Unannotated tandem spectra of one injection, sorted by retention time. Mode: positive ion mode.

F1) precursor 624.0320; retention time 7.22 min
269.9385 : 17 / 289.9448 : 20 / 290.9296 : 13 / 291.9386 : 12 / 331.9542 : 24 / 351.9598 : 20 / 393.9724 : 47 / 413.9753 : 28 / 415.9747 : 29 / 455.9864 : 40
457.9814 : 14 / 475.9936 : 45 / 477.9886 : 71 / 540.0055 : 135 / 541.0071 : 22 / 558.0181 : 54 / 622.0298 : 999 / 624.0344 : 21

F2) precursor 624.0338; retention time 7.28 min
269.9375 : 15 / 289.9435 : 15 / 290.9311 : 10 / 291.9388 : 11 / 331.9560 : 25 / 351.9600 : 18 / 393.9704 : 44 / 395.9640 : 13 / 413.9763 : 25 / 415.9733 : 32
455.9875 : 41 / 475.9920 : 40 / 477.9885 : 68 / 540.0049 : 154 / 541.0071 : 21 / 558.0146 : 62 / 622.0298 : 999 / 624.0306 : 33

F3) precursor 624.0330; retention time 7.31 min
331.9546 : 23 / 351.9609 : 15 / 393.9706 : 34 / 413.9780 : 24 / 415.9735 : 23 / 455.9873 : 29 / 457.9816 : 18 / 475.9936 : 35 / 477.9885 : 63 / 540.0053 : 125
541.0085 : 20 / 558.0159 : 46 / 622.0292 : 999 / 624.0321 : 29

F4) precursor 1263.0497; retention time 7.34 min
120.0819 : 484 / 129.1029 : 953 / 136.0745 : 873 / 204.1338 : 721 / 242.1492 : 703 / 244.0923 : 731 / 286.1247 : 387 / 314.1142 : 951 / 315.1226 : 555 / 326.1730 : 999
454.2321 : 655 / 591.2659 : 432 / 631.3279 : 459 / 741.3255 : 562 / 794.4076 : 858 / 907.4866 : 623 / 1020.5693 : 625 / 1091.6060 : 494

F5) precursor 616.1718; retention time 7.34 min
136.0572 : 124 / 140.0909 : 62 / 168.0176 : 62 / 257.0620 : 66 / 416.9756 : 71 / 420.0335 : 66 / 455.8456 : 62 / 498.1331 : 119 / 540.0015 : 65 / 542.2473 : 73
555.1749 : 70 / 557.1630 : 357 / 558.1649 : 171 / 559.1701 : 89 / 560.1860 : 74 / 578.9187 : 67 / 614.1891 : 109 / 616.1765 : 999

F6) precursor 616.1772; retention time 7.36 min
203.0859 : 11 / 227.1490 : 11 / 397.2843 : 12 / 469.8075 : 12 / 498.1491 : 30 / 499.1543 : 16 / 505.9216 : 12 / 543.1426 : 19 / 546.2122 : 12 / 555.1687 : 64
556.2178 : 21 / 557.1638 : 360 / 558.1648 : 116 / 559.1674 : 40 / 580.8383 : 14 / 598.1598 : 11 / 614.1779 : 66 / 616.1764 : 999

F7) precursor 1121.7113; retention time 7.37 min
120.0818 : 569 / 129.1035 : 434 / 136.0755 : 733 / 183.1491 : 262 / 204.1342 : 451 / 244.0955 : 377 / 314.1154 : 649 / 315.1306 : 499 / 317.2181 : 267 / 326.1718 : 999
454.2297 : 395 / 525.2689 : 320 / 631.3430 : 292 / 741.3151 : 255 / 794.3999 : 467 / 907.4847 : 305 / 1020.5797 : 281 / 1091.5962 : 263

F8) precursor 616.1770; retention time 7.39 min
497.1540 : 6 / 498.1493 : 44 / 499.1515 : 19 / 543.1433 : 12 / 544.1552 : 8 / 555.1697 : 40 / 556.1613 : 23 / 557.1633 : 410 / 558.1654 : 155 / 559.1696 : 38
559.2417 : 5 / 601.1545 : 9 / 614.1801 : 106 / 616.1769 : 999

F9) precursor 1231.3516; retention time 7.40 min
120.0808 : 203 / 129.1012 : 129 / 136.0718 : 154 / 138.0552 : 119 / 185.0872 : 115 / 284.1242 : 182 / 376.1692 : 118 / 498.1481 : 147 / 569.1954 : 120 / 571.1788 : 281
572.1801 : 189 / 597.1578 : 142 / 613.1704 : 118 / 615.1680 : 999 / 616.1694 : 899 / 617.1737 : 272 / 656.3412 : 137 / 1231.3497 : 378

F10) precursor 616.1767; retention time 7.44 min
498.1493 : 33 / 499.1517 : 12 / 543.1462 : 10 / 544.1568 : 8 / 555.1664 : 30 / 556.1697 : 15 / 557.1634 : 426 / 558.1661 : 154 / 559.1694 : 35 / 560.1752 : 6
601.1550 : 5 / 614.1797 : 70 / 616.1765 : 999

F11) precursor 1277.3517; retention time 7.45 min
136.0757 : 117 / 183.1526 : 114 / 200.1048 : 88 / 204.1316 : 103 / 227.1824 : 82 / 232.1127 : 81 / 571.1771 : 351 / 572.1775 : 104 / 613.1718 : 84 / 614.1728 : 84
615.1684 : 999 / 616.1716 : 727 / 617.1760 : 412 / 1230.3462 : 138 / 1231.3438 : 526 / 1232.3488 : 627 / 1233.3528 : 162 / 1234.3578 : 108

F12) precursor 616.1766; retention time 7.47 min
498.1499 : 29 / 499.1515 : 12 / 543.1461 : 14 / 544.1516 : 8 / 555.1667 : 31 / 556.1663 : 8 / 557.1628 : 423 / 558.1661 : 150 / 559.1682 : 30 / 614.1796 : 77
616.1765 : 999

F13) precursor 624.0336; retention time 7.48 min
269.9377 : 11 / 289.9433 : 12 / 290.9266 : 12 / 331.9531 : 19 / 351.9600 : 19 / 391.9737 : 12 / 393.9704 : 32 / 413.9763 : 29 / 415.9717 : 32 / 455.9855 : 38
457.9823 : 11 / 475.9939 : 44 / 477.9874 : 77 / 540.0061 : 160 / 541.0023 : 22 / 558.0159 : 52 / 622.0292 : 999 / 624.0334 : 29

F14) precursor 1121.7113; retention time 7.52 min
120.0803 : 999 / 129.1011 : 394 / 136.0746 : 841 / 183.1480 : 455 / 204.1355 : 551 / 221.1291 : 241 / 242.1517 : 247 / 244.0924 : 510 / 314.1160 : 529 / 315.1276 : 374
326.1721 : 467 / 388.2579 : 241 / 616.1707 : 260 / 617.1862 : 322 / 631.3362 : 237 / 795.4121 : 228 / 907.4896 : 374 / 1020.5742 : 319

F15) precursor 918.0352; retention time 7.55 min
110.0715 : 313 / 120.0814 : 999 / 129.1022 : 903 / 136.0751 : 944 / 157.1309 : 290 / 159.0936 : 333 / 183.1501 : 410 / 187.0699 : 255 / 197.1287 : 290 / 201.1232 : 365
244.0945 : 489 / 278.1177 : 277 / 284.1976 : 274 / 315.1289 : 420 / 326.1701 : 286 / 388.2592 : 275 / 616.1689 : 312 / 617.1816 : 393

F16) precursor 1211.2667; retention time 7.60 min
120.0803 : 283 / 129.1013 : 296 / 136.0750 : 268 / 173.1283 : 272 / 235.1083 : 269 / 256.1674 : 230 / 258.1077 : 288 / 272.1707 : 261 / 284.0681 : 397 / 302.0809 : 999
320.0907 : 501 / 415.1635 : 530 / 433.1740 : 573 / 484.2501 : 955 / 562.2150 : 335 / 644.2798 : 272 / 761.3114 : 283 / 772.3441 : 274

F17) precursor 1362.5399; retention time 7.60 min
120.0804 : 193 / 185.1280 : 163 / 258.1103 : 177 / 284.0692 : 176 / 302.0804 : 806 / 320.0916 : 483 / 415.1656 : 691 / 416.1704 : 197 / 433.1729 : 453 / 434.1763 : 185
484.2498 : 999 / 485.2538 : 248 / 562.2132 : 274 / 587.2643 : 208 / 644.2786 : 578 / 645.2819 : 192 / 761.3103 : 212 / 772.3340 : 194

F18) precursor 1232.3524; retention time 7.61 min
110.0695 : 180 / 120.0798 : 175 / 129.1009 : 302 / 136.0786 : 225 / 141.1018 : 155 / 302.0789 : 113 / 339.1647 : 166 / 451.2646 : 138 / 498.1500 : 122 / 543.1486 : 159
571.1833 : 224 / 597.1549 : 116 / 615.1655 : 999 / 616.1715 : 616 / 617.1808 : 234 / 804.3884 : 124 / 866.7750 : 120 / 1232.3672 : 180

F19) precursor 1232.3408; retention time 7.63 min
120.0798 : 300 / 129.1014 : 217 / 130.0623 : 178 / 157.1358 : 209 / 159.0922 : 227 / 171.1109 : 183 / 243.1348 : 161 / 277.1447 : 174 / 284.1212 : 201 / 560.1458 : 158
571.1824 : 270 / 615.1657 : 999 / 616.1700 : 441 / 616.2751 : 221 / 617.1782 : 353 / 730.8843 : 181 / 804.4160 : 169 / 1232.3408 : 323

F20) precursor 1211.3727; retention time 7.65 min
120.0811 : 559 / 129.1033 : 266 / 240.0996 : 245 / 243.1353 : 192 / 258.1071 : 256 / 276.1323 : 199 / 284.0702 : 305 / 284.1942 : 286 / 302.0798 : 986 / 320.0912 : 526
329.1457 : 201 / 415.1638 : 498 / 433.1754 : 579 / 484.2516 : 999 / 562.2171 : 270 / 644.2786 : 508 / 761.3117 : 254 / 772.3395 : 212

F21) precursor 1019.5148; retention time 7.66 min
110.0703 : 391 / 119.0525 : 299 / 120.0798 : 999 / 129.1021 : 693 / 143.1213 : 311 / 156.1208 : 291 / 165.1039 : 306 / 171.1157 : 374 / 205.0942 : 377 / 214.1553 : 354
245.0994 : 321 / 249.0938 : 299 / 292.0864 : 324 / 311.1281 : 296 / 313.1859 : 359 / 616.1804 : 301 / 777.1344 : 336 / 805.4513 : 326

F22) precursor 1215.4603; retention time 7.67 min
120.0801 : 473 / 129.1020 : 351 / 173.1281 : 426 / 240.0950 : 399 / 243.1365 : 378 / 272.1725 : 327 / 274.0887 : 329 / 284.0692 : 526 / 302.0809 : 999 / 311.1401 : 342
320.0882 : 915 / 415.1620 : 490 / 433.1732 : 831 / 484.2481 : 793 / 485.2578 : 346 / 562.2165 : 423 / 587.2703 : 322 / 644.2834 : 482

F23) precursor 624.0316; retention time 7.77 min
269.9353 : 15 / 289.9439 : 15 / 329.9586 : 11 / 331.9527 : 23 / 351.9583 : 11 / 393.9707 : 38 / 395.9697 : 11 / 413.9785 : 36 / 415.9748 : 24 / 455.9862 : 36
475.9933 : 34 / 477.9898 : 54 / 478.9874 : 17 / 540.0065 : 149 / 541.0098 : 25 / 558.0170 : 53 / 622.0298 : 999 / 624.0317 : 27

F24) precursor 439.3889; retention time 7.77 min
119.0887 : 78 / 124.9687 : 72 / 136.0779 : 104 / 141.9577 : 76 / 158.9526 : 70 / 169.0316 : 80 / 195.1728 : 80 / 198.0328 : 96 / 210.1856 : 999 / 211.1876 : 198
227.2088 : 132 / 228.2005 : 105 / 228.2243 : 71 / 233.8360 : 79 / 310.9493 : 70 / 373.7639 : 77 / 421.3704 : 69 / 437.2486 : 78

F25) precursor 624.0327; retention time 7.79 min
125.9923 : 11 / 287.9439 : 12 / 289.9438 : 13 / 290.9305 : 13 / 331.9523 : 23 / 351.9611 : 19 / 393.9699 : 36 / 413.9761 : 27 / 415.9725 : 28 / 455.9858 : 35
475.9943 : 48 / 477.9891 : 63 / 478.9898 : 11 / 540.0054 : 160 / 541.0082 : 20 / 558.0163 : 48 / 622.0290 : 999 / 624.0327 : 29

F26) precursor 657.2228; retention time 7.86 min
136.0765 : 38 / 152.0530 : 42 / 201.1193 : 32 / 280.0567 : 30 / 498.1614 : 37 / 537.2684 : 30 / 555.1498 : 42 / 557.1607 : 110 / 558.1685 : 81 / 614.1870 : 66
614.2542 : 37 / 615.1785 : 34 / 616.1749 : 999 / 616.2798 : 34 / 617.1795 : 491 / 618.1830 : 135 / 619.1949 : 44 / 634.1891 : 30

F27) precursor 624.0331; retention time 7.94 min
269.9349 : 12 / 289.9430 : 11 / 331.9535 : 25 / 351.9621 : 12 / 353.9576 : 10 / 391.9742 : 10 / 393.9690 : 31 / 413.9767 : 24 / 415.9711 : 17 / 455.9878 : 27
457.9847 : 11 / 475.9935 : 25 / 477.9887 : 60 / 540.0054 : 145 / 541.0092 : 23 / 558.0175 : 35 / 622.0297 : 999 / 624.0325 : 26

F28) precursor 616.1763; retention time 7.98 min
191.1289 : 10 / 428.4260 : 9 / 498.1518 : 29 / 499.1565 : 15 / 543.1395 : 14 / 544.1573 : 13 / 545.1592 : 12 / 555.1703 : 48 / 556.1683 : 21 / 557.1626 : 427
557.2529 : 13 / 558.1666 : 187 / 559.1677 : 42 / 562.1714 : 10 / 598.1748 : 14 / 601.1457 : 11 / 614.1816 : 57 / 616.1761 : 999

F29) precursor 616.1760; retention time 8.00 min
406.7453 : 11 / 438.0036 : 11 / 468.2960 : 11 / 484.1237 : 11 / 496.1550 : 13 / 498.1503 : 67 / 499.1529 : 18 / 543.1531 : 11 / 555.1724 : 50 / 556.1614 : 23
557.1623 : 461 / 558.1639 : 144 / 559.1647 : 53 / 560.1714 : 14 / 598.1607 : 13 / 614.1799 : 88 / 614.2623 : 14 / 616.1754 : 999

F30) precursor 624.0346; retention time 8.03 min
287.9472 : 11 / 291.9371 : 12 / 331.9524 : 23 / 351.9596 : 16 / 393.9710 : 43 / 395.9672 : 12 / 413.9767 : 29 / 415.9728 : 21 / 455.9859 : 38 / 457.9797 : 14
475.9932 : 33 / 477.9891 : 81 / 540.0058 : 153 / 541.0076 : 18 / 558.0157 : 59 / 559.0178 : 13 / 622.0293 : 999 / 624.0342 : 37

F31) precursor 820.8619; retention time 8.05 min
110.0701 : 756 / 119.0513 : 443 / 120.0821 : 600 / 129.1021 : 479 / 132.0840 : 313 / 136.0744 : 510 / 159.0913 : 999 / 183.1119 : 326 / 187.1497 : 295 / 201.1254 : 292
219.1114 : 308 / 226.1502 : 321 / 242.1520 : 344 / 261.0892 : 378 / 265.1247 : 305 / 496.2160 : 331 / 558.2958 : 303 / 644.3706 : 318

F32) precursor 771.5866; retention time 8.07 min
103.0531 : 228 / 120.0788 : 619 / 129.0659 : 220 / 129.1027 : 999 / 130.0641 : 264 / 136.0767 : 262 / 159.0879 : 322 / 167.0750 : 226 / 168.0817 : 249 / 170.0618 : 255
186.1225 : 301 / 197.1302 : 222 / 207.1140 : 226 / 217.1349 : 233 / 226.1519 : 224 / 228.1386 : 233 / 240.1412 : 218 / 412.2355 : 253

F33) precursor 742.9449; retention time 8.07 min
110.0667 : 318 / 120.0804 : 926 / 129.1018 : 999 / 132.0770 : 212 / 136.0752 : 293 / 143.1132 : 202 / 153.0686 : 226 / 171.1091 : 214 / 184.1127 : 241 / 186.1256 : 202
187.0738 : 210 / 212.1414 : 210 / 215.1336 : 210 / 232.1156 : 225 / 251.1044 : 212 / 284.1277 : 229 / 316.1372 : 214 / 507.2898 : 243

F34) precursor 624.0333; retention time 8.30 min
125.9927 : 14 / 245.9363 : 15 / 289.9447 : 18 / 290.9275 : 15 / 331.9526 : 31 / 351.9615 : 15 / 393.9705 : 40 / 413.9784 : 29 / 415.9723 : 23 / 455.9871 : 32
457.9830 : 14 / 475.9910 : 31 / 477.9893 : 62 / 540.0049 : 140 / 541.0095 : 20 / 558.0145 : 59 / 622.0295 : 999 / 624.0333 : 29

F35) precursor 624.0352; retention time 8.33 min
289.9413 : 20 / 290.9272 : 12 / 331.9543 : 26 / 333.9488 : 13 / 351.9600 : 17 / 353.9552 : 10 / 393.9703 : 41 / 413.9753 : 30 / 415.9714 : 22 / 455.9869 : 32
457.9846 : 12 / 475.9942 : 51 / 477.9883 : 66 / 540.0060 : 156 / 541.0041 : 23 / 558.0156 : 67 / 622.0297 : 999 / 624.0353 : 39

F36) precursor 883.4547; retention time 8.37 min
120.0810 : 999 / 129.1041 : 875 / 130.0511 : 519 / 136.0749 : 394 / 159.0938 : 475 / 173.1262 : 551 / 185.1660 : 346 / 199.0704 : 324 / 199.1103 : 400 / 207.1138 : 327
216.1013 : 459 / 226.1121 : 467 / 228.1667 : 362 / 257.1918 : 394 / 270.1043 : 324 / 317.1490 : 324 / 520.2779 : 324 / 630.9099 : 330

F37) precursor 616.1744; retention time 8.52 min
152.0585 : 61 / 169.9710 : 43 / 203.1310 : 46 / 322.9809 : 48 / 412.9180 : 43 / 442.4410 : 44 / 459.9200 : 43 / 471.0831 : 47 / 498.1493 : 95 / 539.9996 : 59
543.1406 : 66 / 557.1590 : 382 / 558.1620 : 174 / 559.1700 : 58 / 564.1160 : 46 / 614.1760 : 145 / 614.2298 : 48 / 616.1736 : 999

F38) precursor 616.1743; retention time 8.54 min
152.0550 : 96 / 155.0671 : 53 / 207.0708 : 51 / 267.1753 : 54 / 351.9304 : 59 / 358.9795 : 50 / 367.7205 : 57 / 498.1388 : 57 / 540.0046 : 65 / 543.1533 : 73
555.1112 : 51 / 555.1580 : 67 / 556.1709 : 53 / 557.1595 : 703 / 558.1650 : 192 / 579.7648 : 74 / 614.1804 : 167 / 616.1772 : 999

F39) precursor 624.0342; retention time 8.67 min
125.9907 : 12 / 269.9362 : 11 / 289.9426 : 20 / 331.9544 : 24 / 351.9591 : 18 / 352.9471 : 11 / 393.9692 : 39 / 413.9761 : 21 / 415.9735 : 22 / 455.9858 : 35
457.9839 : 11 / 475.9921 : 44 / 477.9889 : 71 / 540.0063 : 172 / 541.0069 : 20 / 558.0160 : 52 / 622.0293 : 999 / 624.0333 : 27

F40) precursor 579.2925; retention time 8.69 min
109.0327 : 175 / 109.1027 : 156 / 112.0526 : 158 / 121.0993 : 143 / 155.0105 : 225 / 181.1499 : 158 / 184.0704 : 139 / 211.1438 : 139 / 221.1878 : 160 / 231.9492 : 145
244.0892 : 163 / 252.9443 : 158 / 290.8332 : 143 / 376.1311 : 173 / 407.1222 : 147 / 499.9299 : 152 / 513.4962 : 154 / 577.3900 : 999

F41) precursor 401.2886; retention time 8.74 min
115.9645 : 161 / 117.9612 : 311 / 118.9650 : 162 / 119.9556 : 127 / 126.9686 : 127 / 131.9753 : 171 / 135.9875 : 125 / 151.1173 : 132 / 159.9772 : 194 / 186.9638 : 122
187.1133 : 132 / 296.2906 : 216 / 323.9855 : 127 / 329.9808 : 125 / 351.9640 : 159 / 357.9860 : 119 / 373.9573 : 132 / 401.2869 : 999

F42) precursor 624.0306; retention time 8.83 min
269.9384 : 16 / 287.9473 : 13 / 289.9419 : 14 / 290.9310 : 12 / 331.9536 : 26 / 351.9597 : 18 / 353.9550 : 15 / 393.9717 : 37 / 413.9763 : 21 / 415.9732 : 27
455.9895 : 42 / 475.9936 : 38 / 477.9884 : 68 / 540.0056 : 163 / 541.0065 : 23 / 558.0152 : 62 / 622.0294 : 999 / 624.0343 : 30

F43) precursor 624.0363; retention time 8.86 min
269.9353 : 11 / 289.9414 : 14 / 331.9536 : 20 / 351.9595 : 13 / 352.9467 : 12 / 393.9711 : 48 / 413.9770 : 19 / 415.9706 : 29 / 455.9864 : 31 / 457.9832 : 15
475.9958 : 35 / 477.9881 : 65 / 540.0053 : 152 / 541.0065 : 21 / 558.0153 : 43 / 559.0139 : 15 / 622.0297 : 999 / 624.0347 : 33

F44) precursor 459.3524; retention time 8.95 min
120.9672 : 182 / 136.9348 : 159 / 167.0064 : 107 / 170.0539 : 130 / 176.9894 : 246 / 243.9400 : 125 / 266.0782 : 125 / 279.0198 : 114 / 324.1357 : 109 / 353.3114 : 139
373.1300 : 224 / 391.1398 : 181 / 409.1419 : 114 / 417.2336 : 271 / 418.2414 : 209 / 424.9644 : 120 / 457.2764 : 117 / 459.3565 : 999

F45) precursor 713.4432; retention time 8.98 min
110.0753 : 107 / 129.1053 : 165 / 130.0614 : 125 / 152.1477 : 122 / 159.0887 : 142 / 187.1469 : 107 / 189.1334 : 107 / 228.1408 : 106 / 266.2888 : 130 / 342.2097 : 103
353.0460 : 103 / 360.6685 : 107 / 380.7206 : 102 / 469.2552 : 112 / 524.9184 : 112 / 608.8320 : 103 / 653.2812 : 104 / 713.4438 : 999

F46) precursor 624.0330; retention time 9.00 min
289.9435 : 14 / 290.9270 : 15 / 329.9590 : 12 / 331.9533 : 17 / 351.9598 : 15 / 353.9582 : 16 / 393.9702 : 43 / 413.9770 : 27 / 415.9703 : 15 / 455.9864 : 39
457.9845 : 18 / 475.9919 : 50 / 477.9892 : 61 / 540.0058 : 153 / 541.0073 : 21 / 558.0148 : 44 / 622.0285 : 999 / 624.0314 : 32

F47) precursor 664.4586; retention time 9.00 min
110.0687 : 86 / 165.0898 : 126 / 171.0402 : 58 / 177.1080 : 63 / 233.1904 : 75 / 235.1873 : 61 / 256.9620 : 57 / 275.2374 : 61 / 278.2187 : 70 / 316.1052 : 62
347.8772 : 57 / 478.9791 : 68 / 481.2015 : 63 / 540.0070 : 86 / 622.0280 : 999 / 623.0330 : 149 / 647.4296 : 79 / 648.4417 : 76

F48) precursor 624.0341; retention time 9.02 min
269.9359 : 13 / 289.9434 : 17 / 290.9277 : 14 / 331.9519 : 24 / 351.9606 : 14 / 393.9710 : 43 / 395.9674 : 10 / 413.9758 : 32 / 415.9716 : 33 / 455.9875 : 42
457.9846 : 15 / 475.9921 : 42 / 477.9899 : 69 / 540.0041 : 157 / 541.0096 : 29 / 558.0168 : 62 / 622.0292 : 999 / 624.0328 : 33

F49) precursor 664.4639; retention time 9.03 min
129.1077 : 54 / 152.0542 : 63 / 163.1069 : 49 / 167.0835 : 47 / 170.9156 : 46 / 177.1096 : 62 / 233.1973 : 70 / 334.9644 : 46 / 393.9716 : 46 / 427.1021 : 47
475.9842 : 50 / 477.9866 : 86 / 537.3606 : 46 / 540.0037 : 121 / 558.0063 : 50 / 622.0268 : 999 / 623.0260 : 169 / 632.9374 : 53

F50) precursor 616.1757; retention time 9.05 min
104.1041 : 77 / 143.0875 : 79 / 153.0441 : 77 / 208.0961 : 77 / 305.9825 : 73 / 383.4602 : 110 / 386.0335 : 74 / 462.8704 : 99 / 498.1424 : 90 / 499.1546 : 77
540.0152 : 92 / 544.1732 : 117 / 557.1619 : 531 / 557.2443 : 105 / 558.1702 : 233 / 559.4613 : 82 / 614.1722 : 75 / 616.1749 : 999

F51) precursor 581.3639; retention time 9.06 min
129.1021 : 107 / 133.0665 : 109 / 152.0547 : 182 / 161.1353 : 107 / 163.1171 : 127 / 179.1489 : 129 / 187.1216 : 114 / 304.9289 : 107 / 311.2088 : 130 / 404.0358 : 104
430.8940 : 105 / 434.1764 : 118 / 468.7434 : 113 / 470.2293 : 109 / 473.1909 : 111 / 499.9699 : 118 / 500.5123 : 122 / 581.3660 : 999

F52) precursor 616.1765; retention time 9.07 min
184.0757 : 149 / 185.0931 : 75 / 208.9859 : 76 / 246.9263 : 77 / 293.2166 : 117 / 295.9742 : 86 / 319.2195 : 74 / 329.9626 : 81 / 351.8110 : 74 / 441.9191 : 82
480.6918 : 93 / 481.9390 : 78 / 557.1611 : 456 / 558.1604 : 76 / 568.2306 : 77 / 598.1627 : 113 / 614.1828 : 79 / 616.1750 : 999

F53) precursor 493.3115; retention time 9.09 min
141.0923 : 140 / 155.9917 : 144 / 177.0214 : 140 / 180.0839 : 144 / 184.0758 : 579 / 209.8805 : 142 / 230.1151 : 127 / 236.9251 : 129 / 293.0678 : 220 / 322.0098 : 156
333.0534 : 178 / 346.8624 : 142 / 351.1067 : 137 / 368.0864 : 144 / 393.1147 : 142 / 414.8913 : 129 / 448.1591 : 133 / 493.3102 : 999

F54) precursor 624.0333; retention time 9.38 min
269.9378 : 16 / 289.9441 : 16 / 309.9471 : 13 / 331.9552 : 24 / 351.9611 : 14 / 393.9706 : 47 / 413.9742 : 26 / 415.9732 : 37 / 455.9874 : 42 / 457.9807 : 18
475.9936 : 46 / 477.9890 : 72 / 540.0057 : 188 / 541.0062 : 26 / 558.0143 : 52 / 559.0224 : 16 / 622.0291 : 999 / 624.0322 : 28

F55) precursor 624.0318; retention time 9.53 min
289.9426 : 14 / 290.9279 : 12 / 331.9534 : 27 / 351.9595 : 17 / 352.9471 : 11 / 353.9584 : 18 / 393.9705 : 35 / 413.9747 : 29 / 415.9707 : 29 / 455.9860 : 31
456.9919 : 12 / 475.9940 : 41 / 477.9908 : 62 / 540.0055 : 144 / 541.0084 : 15 / 558.0159 : 55 / 622.0292 : 999 / 624.0320 : 22

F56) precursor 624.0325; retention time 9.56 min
289.9438 : 11 / 331.9530 : 27 / 333.9482 : 12 / 351.9619 : 19 / 352.9449 : 12 / 393.9691 : 37 / 395.9692 : 13 / 413.9792 : 48 / 415.9718 : 28 / 455.9857 : 36
457.9813 : 15 / 475.9914 : 45 / 477.9874 : 65 / 540.0058 : 153 / 541.0060 : 19 / 558.0153 : 56 / 622.0288 : 999 / 624.0308 : 31

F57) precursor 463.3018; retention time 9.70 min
98.9844 : 139 / 112.9930 : 81 / 135.0850 : 83 / 155.0128 : 102 / 186.0830 : 119 / 289.0460 : 83 / 291.1722 : 82 / 292.2970 : 91 / 294.3155 : 971 / 312.3273 : 349
313.3314 : 91 / 392.2867 : 137 / 413.3335 : 89 / 421.0929 : 81 / 448.3188 : 123 / 455.1621 : 86 / 460.1655 : 87 / 463.3011 : 999

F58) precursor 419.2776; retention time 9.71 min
150.9878 : 87 / 155.0676 : 70 / 167.0009 : 70 / 169.0046 : 73 / 171.0585 : 69 / 171.0756 : 74 / 176.9897 : 83 / 187.0725 : 74 / 229.0611 : 70 / 229.1513 : 77
247.9378 : 69 / 274.8289 : 98 / 285.1694 : 84 / 293.1380 : 108 / 313.2123 : 115 / 321.2257 : 67 / 370.8145 : 71 / 419.2757 : 999

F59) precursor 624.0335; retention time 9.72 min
274.9308 : 12 / 290.9269 : 11 / 331.9553 : 30 / 351.9640 : 17 / 354.9390 : 11 / 393.9688 : 34 / 413.9759 : 24 / 415.9708 : 26 / 455.9863 : 32 / 457.9789 : 13
475.9919 : 33 / 477.9901 : 64 / 540.0052 : 128 / 541.0102 : 21 / 558.0155 : 51 / 559.0218 : 10 / 622.0292 : 999 / 624.0355 : 36

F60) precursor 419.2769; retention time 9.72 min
47.0589 : 118 / 188.0254 : 117 / 205.1930 : 111 / 217.0098 : 108 / 222.9710 : 203 / 229.0401 : 127 / 248.0836 : 117 / 262.2242 : 113 / 274.0294 : 108 / 286.8671 : 109
293.1424 : 133 / 295.1987 : 111 / 300.8262 : 136 / 304.1381 : 115 / 339.2144 : 154 / 352.8559 : 108 / 357.2169 : 176 / 419.2776 : 999

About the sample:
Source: Homo sapiens
MS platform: maXis
Preparation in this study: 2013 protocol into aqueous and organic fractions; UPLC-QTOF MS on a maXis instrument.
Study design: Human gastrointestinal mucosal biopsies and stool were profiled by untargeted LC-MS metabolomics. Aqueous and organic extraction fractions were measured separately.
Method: aqueous extract, maXis
Material: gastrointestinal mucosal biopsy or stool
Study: Human dataset
Repository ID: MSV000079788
